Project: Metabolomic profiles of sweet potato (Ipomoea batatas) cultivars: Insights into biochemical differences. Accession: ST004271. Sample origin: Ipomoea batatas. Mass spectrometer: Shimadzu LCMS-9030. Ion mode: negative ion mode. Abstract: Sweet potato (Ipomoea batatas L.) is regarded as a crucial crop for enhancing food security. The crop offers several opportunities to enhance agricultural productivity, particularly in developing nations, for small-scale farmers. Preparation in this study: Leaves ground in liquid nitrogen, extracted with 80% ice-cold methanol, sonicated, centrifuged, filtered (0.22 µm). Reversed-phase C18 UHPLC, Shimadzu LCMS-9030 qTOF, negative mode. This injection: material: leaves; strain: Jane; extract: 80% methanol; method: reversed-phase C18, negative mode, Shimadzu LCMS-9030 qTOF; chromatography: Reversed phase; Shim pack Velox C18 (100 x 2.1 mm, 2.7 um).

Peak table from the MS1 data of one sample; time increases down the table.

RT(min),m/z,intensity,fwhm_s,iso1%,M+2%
6.61,437.232,1.2e3,7,-,-
6.61,643.265,1.0e3,5,-,-
6.61,560.036,2.8e3,4,-,-
6.61,339.254,1.2e3,5,-,-
6.61,563.044,1.1e3,5,-,-
6.61,576.304,3.8e3,13,-,-
6.61,560.247,2.8e3,4,-,-
6.61,429.205,2.2e3,7,24,-
6.61,560.612,2.0e3,5,-,-
6.61,559.533,1.8e3,2,-,-
6.61,596.286,1.4e3,4,-,-
6.61,608.228,1.3e3,6,-,-
6.62,560.872,3.6e3,4,-,-
6.62,559.725,2.0e3,4,89,-
6.62,559.642,1.6e3,4,-,-
6.62,562.913,1.3e3,4,-,-
6.62,683.221,9.9e2,5,-,-
6.62,559.663,2.3e3,4,109,-
6.63,560.166,2.6e3,4,120,-
6.63,560.588,2.3e3,3,-,-
6.63,632.248,2.0e3,6,40,-
6.63,627.301,1.9e3,5,44,-
6.63,249.150,1.5e3,5,-,-
6.63,577.308,1.5e3,3,-,-
6.63,625.299,1.3e3,5,40,-
6.63,549.452,1.2e3,3,-,-
6.63,559.843,3.2e3,5,-,-
6.63,561.172,2.3e3,2,-,-
6.63,563.433,1.5e3,1,-,-
6.63,560.262,1.4e3,8,-,-
6.63,559.567,1.4e3,2,-,-
6.63,551.434,1.3e3,2,-,-
6.63,560.694,1.2e3,3,-,-
6.63,551.401,1.0e3,2,-,-
6.63,549.423,2.6e3,3,-,-
6.64,570.282,9.9e2,5,-,-
6.64,559.985,2.9e3,4,-,-
6.64,559.929,2.5e3,4,-,-
6.64,277.163,1.3e3,2,-,-
6.64,559.257,1.2e3,2,-,-
6.64,560.978,2.4e3,5,-,-
6.64,561.225,1.1e3,6,-,-
6.65,562.535,1.1e3,2,-,-
6.65,325.218,1.3e3,4,-,-
6.65,559.760,1.1e3,2,-,-
6.67,577.415,3.3e3,1,-,-
6.67,662.244,1.1e3,1,-,-
6.67,551.416,1.0e3,3,-,-
6.67,807.527,1.0e3,3,-,-
6.67,559.882,2.2e3,1,-,-
6.67,577.725,2.0e3,2,-,-
6.68,559.973,1.9e3,1,-,-
6.68,560.127,1.7e3,2,-,-
6.68,293.212,3.4e3,5,-,-
6.68,559.681,1.5e3,1,-,-
6.68,559.851,2.2e3,1,-,-
6.68,578.234,1.6e3,1,-,-
6.69,637.227,1.2e3,14,-,-
6.69,559.567,1.1e3,2,-,-
6.69,560.437,2.2e3,2,-,-
6.69,578.006,1.9e3,1,-,-
6.69,578.096,1.6e3,2,-,-
6.69,559.551,1.3e3,1,-,-
6.69,577.991,1.2e3,1,-,-
6.70,635.232,2.9e3,13,-,-
6.70,579.903,2.3e3,2,-,-
6.70,579.864,2.2e3,2,-,-
6.70,578.646,2.1e3,8,-,-
6.70,593.392,1.6e3,2,-,-
6.70,580.970,1.6e3,2,-,-
6.70,580.512,1.3e3,12,-,-
6.71,134.894,3.2e3,13,-,-
6.71,593.159,1.9e3,3,-,-
6.71,578.762,2.7e3,10,116,-
6.71,579.475,2.1e3,12,-,-
6.71,136.891,1.4e3,9,-,-
6.71,576.930,1.1e3,2,-,-
6.71,578.935,3.8e3,9,52,29
6.71,578.851,2.9e3,10,-,-
6.71,577.838,2.8e3,2,-,-
6.71,559.446,2.7e3,2,-,-
6.71,578.366,2.5e3,7,135,-
6.71,578.589,2.5e3,11,-,-
6.71,579.915,2.1e3,3,-,-
6.71,579.509,2.0e3,12,101,-
6.71,579.800,1.7e3,8,-,-
6.71,594.437,1.5e3,3,-,-
6.71,594.849,9.8e2,5,-,-
6.72,577.745,3.4e3,10,-,-
6.72,577.687,3.3e3,7,-,-
6.72,578.478,2.5e3,8,-,-
6.72,578.534,2.5e3,12,-,-
6.72,580.004,1.9e3,5,-,-
6.72,580.364,1.5e3,9,65,-
6.72,574.673,1.0e3,1,-,-
6.72,577.656,3.7e3,8,-,-
6.72,577.918,3.4e3,8,-,-
6.72,580.097,2.0e3,4,94,-
6.72,579.622,9.9e2,10,-,-
6.73,578.961,3.7e3,11,-,-
